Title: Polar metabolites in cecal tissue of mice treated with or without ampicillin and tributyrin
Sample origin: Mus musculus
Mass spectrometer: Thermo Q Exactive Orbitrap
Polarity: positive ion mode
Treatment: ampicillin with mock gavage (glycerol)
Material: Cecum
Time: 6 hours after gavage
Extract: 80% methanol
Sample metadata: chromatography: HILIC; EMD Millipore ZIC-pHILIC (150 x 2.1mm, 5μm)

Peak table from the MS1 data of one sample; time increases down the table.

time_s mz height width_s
117 763.559 1.3e5 7
117 787.561 1.1e5 7
119 314.277 7.8e4 20
119 600.505 6.0e5 16
119 747.517 5.7e5 13
119 649.520 5.7e5 14
119 592.538 3.0e5 11
119 597.488 2.2e5 13
119 762.527 1.6e5 9
119 532.352 1.2e5 9
121 793.613 4.9e5 9
121 731.415 2.7e5 12
121 860.637 2.5e5 7
121 589.518 2.5e5 9
121 815.558 2.3e5 13
121 776.232 2.2e5 11
121 723.594 2.0e5 5
122 259.169 2.4e5 14
122 795.626 7.3e5 9
122 549.488 6.7e5 16
122 591.534 6.3e5 14
122 832.240 5.4e5 12
122 610.184 4.4e5 11
122 826.633 4.3e5 12
122 702.213 3.6e5 11
122 702.567 3.3e5 11
122 536.165 3.3e5 9
122 676.552 3.2e5 11
122 504.321 2.8e5 11
122 527.300 2.8e5 9
122 669.332 2.6e5 7
122 869.722 2.1e5 7
124 149.023 4.4e5 12
124 277.180 4.3e5 12
124 313.274 3.7e5 21
124 197.081 2.2e5 12
124 279.159 1.3e5 14
124 371.316 1.0e5 11
124 263.128 8.5e4 14
124 221.117 8.0e4 11
124 279.232 7.2e4 14
124 651.537 8.6e5 16
124 650.537 8.5e5 11
124 645.545 8.0e5 11
124 678.331 7.9e5 11
124 591.498 7.9e5 11
124 490.425 7.9e5 11
124 548.504 7.8e5 9
124 653.441 7.7e5 11
124 608.523 7.5e5 11
124 612.557 7.1e5 7
124 581.242 6.7e5 11
124 632.500 6.4e5 11
124 647.460 6.1e5 11
124 632.524 6.1e5 11
124 654.567 6.0e5 9
124 613.483 5.6e5 11
124 589.482 5.4e5 11
124 586.541 5.4e5 9
124 573.488 5.1e5 14
124 684.558 4.9e5 14
124 551.425 4.4e5 7
124 571.428 4.2e5 12
124 607.492 4.1e5 12
124 447.169 3.9e5 7
124 549.416 3.9e5 12
124 615.456 3.7e5 12
124 686.358 3.7e5 11
124 659.480 3.6e5 9
124 626.539 3.5e5 7
124 554.176 3.5e5 11
124 491.373 3.4e5 7
124 473.399 3.2e5 9
124 660.578 3.1e5 9
124 564.296 2.9e5 9
124 497.326 2.9e5 9
124 528.426 2.8e5 9
124 493.389 2.7e5 9
124 764.605 2.6e5 7
124 502.316 2.5e5 7
124 612.186 2.4e5 7
124 867.706 2.2e5 7
124 547.269 2.2e5 7
124 482.405 2.2e5 11
124 445.368 2.1e5 9
124 675.353 1.9e5 9
124 445.120 1.8e5 7
126 310.310 8.1e5 10
126 209.154 7.2e5 10
126 135.080 5.1e5 7
126 208.170 5.0e5 9
126 198.185 3.9e5 9
126 173.133 3.1e5 10
126 429.373 3.0e5 9
126 399.251 2.9e5 12
126 191.143 2.9e5 10
126 341.305 2.5e5 16
126 209.177 2.4e5 10
126 95.085 2.4e5 14
126 72.959 2.2e5 7
126 383.331 2.1e5 7
126 57.069 1.9e5 12
126 366.373 1.9e5 7
126 163.148 1.8e5 12
126 254.211 1.8e5 9
126 81.070 1.8e5 12
126 427.357 1.7e5 10
126 385.346 1.7e5 7
126 430.390 1.5e5 12
126 334.310 1.3e5 12
126 198.149 1.2e5 12
126 123.117 1.1e5 18
126 323.258 1.1e5 16
126 421.317 1.0e5 12
126 181.159 8.7e4 11
126 386.327 8.6e4 10
126 411.362 8.4e4 7
126 415.357 8.3e4 10
126 133.064 8.2e4 7
126 170.154 8.2e4 9
126 413.341 7.9e4 12
126 149.133 7.7e4 11
126 398.204 7.6e4 14
126 135.117 7.5e4 12
126 408.293 7.1e4 11
126 380.337 7.1e4 18
126 361.201 7.1e4 14
126 556.530 7.1e5 7
126 738.617 5.6e5 11
126 542.207 5.5e5 12
126 551.503 5.4e5 9
126 618.413 5.0e5 7
126 512.416 3.7e5 16
126 728.586 3.7e5 14
126 447.347 3.6e5 11
126 798.532 3.4e5 9
126 645.467 3.2e5 11
126 640.514 2.9e5 9
126 527.402 2.8e5 9
126 505.389 2.5e5 12
126 576.410 2.4e5 10
127 330.246 8.1e5 7
127 354.337 6.8e5 12
127 352.321 6.5e5 14
127 376.342 6.0e5 10
127 359.316 4.4e5 10
127 358.278 3.9e5 9
127 313.143 3.9e5 14
127 356.262 3.3e5 7
127 414.321 2.4e5 14
127 334.253 2.0e5 7
127 355.368 1.8e5 9
127 91.054 1.6e5 14
127 415.341 1.3e5 12
127 227.164 1.1e5 10
127 216.159 1.1e5 14
127 57.070 9.6e4 12
127 433.352 8.8e4 7
127 282.279 8.4e4 14
127 401.341 8.4e4 10
127 344.262 7.5e4 7
128 468.405 8.3e5 10
128 468.389 6.1e5 16
128 690.457 5.8e5 9
128 628.183 5.4e5 7
128 525.180 5.2e5 11
128 532.457 4.2e5 9
128 821.588 3.5e5 10
128 556.441 3.5e5 12
128 804.588 3.2e5 7
128 532.384 2.9e5 7
128 464.314 2.1e5 9
129 135.080 8.2e5 9
129 348.311 6.7e5 14
129 387.310 3.8e5 12
129 397.201 2.7e5 14
129 405.321 2.4e5 12
129 107.085 1.7e5 14
129 295.118 1.7e5 12
129 326.305 1.5e5 12
129 370.295 1.3e5 14
129 368.316 1.2e5 14
129 398.241 9.7e4 7
129 386.208 9.4e4 12
129 358.294 8.4e4 14
129 846.441 8.3e5 9
129 864.646 7.7e5 16
129 855.572 6.4e5 14
129 453.167 5.7e5 9
129 791.540 5.7e5 19
129 637.468 5.3e5 9
129 816.589 5.2e5 14
129 460.269 4.8e5 10
129 798.634 4.4e5 30
129 600.467 3.2e5 9
129 444.332 2.9e5 7
131 331.284 7.1e5 14
131 351.253 2.3e5 14
131 308.295 2.0e5 12
131 345.264 1.8e5 14
